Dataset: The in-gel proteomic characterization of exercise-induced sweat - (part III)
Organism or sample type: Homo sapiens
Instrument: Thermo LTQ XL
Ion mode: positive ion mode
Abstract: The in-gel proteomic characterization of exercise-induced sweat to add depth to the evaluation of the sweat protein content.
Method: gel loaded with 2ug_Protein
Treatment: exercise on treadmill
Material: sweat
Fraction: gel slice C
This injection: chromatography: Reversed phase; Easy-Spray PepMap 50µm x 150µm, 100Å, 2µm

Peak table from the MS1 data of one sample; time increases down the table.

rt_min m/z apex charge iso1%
33.48 737.705 2.6e6 3 112
33.48 738.707 8.9e5 - -
33.48 1106.054 4.5e5 2 122
33.48 739.041 2.8e5 - -
33.48 1091.547 2.1e5 1 51
33.48 732.030 2.0e5 3 109
33.48 791.439 1.8e5 - -
33.48 1220.589 1.5e5 1 66
33.48 663.381 1.5e5 - -
33.48 403.229 1.0e5 - -
33.48 516.312 9.7e4 - -
33.48 1117.545 9.5e4 - -
33.59 1013.598 1.2e7 1 53
33.59 712.398 1.3e6 1 31
33.59 507.302 1.2e6 2 52
33.59 641.360 9.4e5 - -
33.59 825.482 7.8e5 1 42
33.59 878.435 5.7e5 1 37
33.59 570.323 4.6e5 - -
33.59 358.172 4.2e5 - -
33.59 429.208 3.7e5 - -
33.59 779.368 3.5e5 1 47
33.59 526.275 3.0e5 - -
33.59 552.313 2.4e5 - -
33.59 991.519 2.3e5 1 45
33.59 613.329 1.7e5 - -
33.59 1031.937 1.3e5 2 95
33.59 710.837 1.1e5 2 72
33.59 551.256 9.8e4 - -
33.59 560.784 9.6e4 2 77
33.68 742.711 2.4e6 1 9
33.68 743.045 1.5e6 - -
33.68 1113.062 2.3e5 - -
33.68 736.702 1.8e5 - -
33.68 1120.562 1.5e5 1 47
33.68 1177.583 9.4e4 - -
33.78 738.375 2.0e6 2 60
33.78 890.904 1.2e6 2 90
33.78 1047.543 9.1e4 1 73
33.88 897.911 2.2e7 2 91
33.88 899.913 1.9e6 1 8
33.88 777.388 1.8e6 1 34
33.88 890.473 8.5e5 - -
33.88 690.356 6.6e5 1 34
33.88 900.413 6.0e5 - -
33.88 1003.556 4.9e5 - -
33.88 905.347 4.2e5 - -
33.88 1018.432 3.8e5 - -
33.88 447.255 3.8e5 - -
33.88 792.264 3.2e5 - -
33.88 598.942 2.4e5 3 81
33.88 633.334 2.0e5 - -
33.88 920.392 1.8e5 - -
33.88 924.868 1.7e5 - -
33.88 918.385 1.2e5 - -
33.88 892.478 9.5e4 - -
33.88 877.354 8.6e4 - -
33.88 928.875 8.2e4 - -
33.88 930.370 8.2e4 - -
33.88 1005.562 7.7e4 - -
33.97 679.817 3.0e6 2 76
33.97 656.373 3.4e5 2 77
33.97 1188.522 3.0e5 - -
33.97 1358.628 2.9e5 - -
33.97 1042.489 1.8e5 - -
33.97 690.808 1.4e5 1 23
33.97 1360.633 1.1e5 - -
33.97 698.791 1.1e5 2 50
33.97 647.818 1.1e5 - -
33.97 522.291 9.2e4 - -
33.97 664.363 9.0e4 1 33
33.97 593.328 8.5e4 - -
34.07 556.677 2.2e6 - -
34.07 556.877 1.6e6 - -
34.07 556.476 1.3e6 1 20
34.07 557.077 1.1e6 - -
34.07 695.594 7.6e5 2 61
34.07 695.845 7.3e5 - -
34.07 557.278 5.8e5 - -
34.07 809.450 5.1e5 1 47
34.07 695.344 4.4e5 - -
34.07 595.355 2.3e5 1 38
34.07 870.405 2.3e5 2 110
34.07 908.517 1.9e5 1 40
34.07 935.924 1.3e5 2 109
34.07 624.285 1.2e5 3 102
34.07 790.389 1.1e5 2 78
34.07 927.123 1.0e5 - -
34.07 580.605 9.7e4 3 78
34.07 567.360 9.3e4 - -
34.07 553.075 7.6e4 - -
34.07 927.456 7.5e4 - -
34.07 405.228 7.5e4 2 42
34.07 694.423 7.5e4 - -
34.31 830.882 1.6e6 - -
34.42 830.381 4.2e6 - -
34.42 836.386 7.8e5 2 92
34.42 559.680 3.9e5 - -
34.42 559.480 3.8e5 - -
34.42 841.375 2.1e5 - -
34.42 559.279 2.1e5 - -
34.42 699.098 1.8e5 2 43
34.42 559.880 1.7e5 - -
34.42 699.348 1.4e5 - -
34.42 609.323 1.2e5 - -
34.42 698.848 8.6e4 - -
34.53 683.525 1.0e5 - -
34.53 764.374 9.1e4 - -
34.53 763.706 8.9e4 1 42
34.53 683.324 8.7e4 - -
34.53 919.959 8.5e4 2 114
34.53 683.725 8.0e4 - -
34.66 660.113 4.1e5 - -
34.66 660.313 3.1e5 - -
34.66 659.912 1.9e5 1 31
34.66 687.814 9.0e4 2 73
34.78 637.296 2.8e6 2 43
34.78 637.046 2.0e6 2 107
34.78 849.059 1.2e6 3 135
34.78 632.794 2.5e5 2 45
34.78 632.543 1.9e5 2 118
34.78 757.022 1.8e5 3 93
34.78 1273.085 1.7e5 2 119
34.78 648.330 1.6e5 1 29
34.78 652.314 1.2e5 3 95
34.78 719.007 1.1e5 3 110
34.78 695.664 1.1e5 - -
34.78 1321.641 8.5e4 - -
34.78 978.473 8.2e4 - -
34.78 1042.991 7.6e4 - -
34.90 974.409 3.6e5 2 69
34.90 854.401 2.8e5 1 11
34.90 641.301 2.8e5 - -
35.14 918.477 1.7e5 2 104
35.14 777.060 1.3e5 - -
35.27 877.917 1.5e5 - -
35.27 878.921 1.4e5 - -
35.40 970.970 1.5e6 2 106
35.40 951.450 2.2e5 2 118
35.52 978.019 8.1e5 2 109
35.52 652.348 3.8e5 3 94
35.52 641.670 3.7e5 - -
35.52 642.338 2.2e5 - -
35.52 750.388 1.5e5 - -
35.52 587.325 1.3e5 - -
35.52 820.433 1.0e5 - -
35.52 474.241 7.5e4 - -
35.64 1070.556 1.8e5 2 120
35.77 661.838 1.3e5 - -
35.77 805.925 1.3e5 2 62
35.77 661.587 8.3e4 2 102
35.91 1079.518 4.8e5 - -
35.91 902.390 8.7e4 3 90
36.05 663.571 9.2e5 - -
36.05 663.320 6.4e5 1 29
36.05 1050.506 2.5e5 2 118
36.05 908.518 1.3e5 1 54
36.05 839.368 7.8e4 - -
36.18 843.394 1.6e5 1 39
36.32 667.076 1.5e5 - -
36.32 667.325 1.2e5 - -
36.32 666.825 8.9e4 - -
36.45 762.065 9.9e5 - -
36.45 762.399 6.5e5 - -
36.45 762.733 2.7e5 - -
36.45 961.501 1.6e5 1 45
36.45 1142.594 9.0e4 - -
36.45 756.058 8.3e4 3 123
36.58 639.357 8.7e4 2 41
36.73 900.419 1.4e5 - -
36.73 767.724 7.6e4 - -
36.85 758.846 1.4e5 2 119
36.85 758.596 8.5e4 2 144
36.85 732.591 7.9e4 - -
37.26 778.942 6.2e5 2 76
37.26 520.298 1.0e5 - -
37.39 1086.024 7.0e5 2 126
37.39 891.379 1.1e5 - -
37.39 1097.014 9.3e4 2 112
37.39 1095.038 8.8e4 - -
37.39 724.351 7.5e4 3 106
37.53 961.460 7.9e5 1 12
37.53 961.660 7.7e5 - -
37.53 961.860 5.8e5 - -
37.53 961.259 5.4e5 1 38
37.53 962.060 3.8e5 - -
37.53 961.059 1.9e5 - -
37.53 1207.576 1.0e5 1 69
37.53 1007.459 7.7e4 - -
37.53 1201.823 7.6e4 - -
37.81 762.394 2.9e5 3 69
37.81 991.859 9.8e4 1 16
37.94 682.369 1.6e7 3 116
37.94 1075.581 2.4e5 - -
37.94 1042.524 2.0e5 - -
37.94 695.351 1.7e5 - -
37.94 1088.532 1.4e5 - -
37.94 1050.008 1.1e5 - -
37.94 1162.023 1.1e5 2 149
37.94 373.280 8.5e4 - -
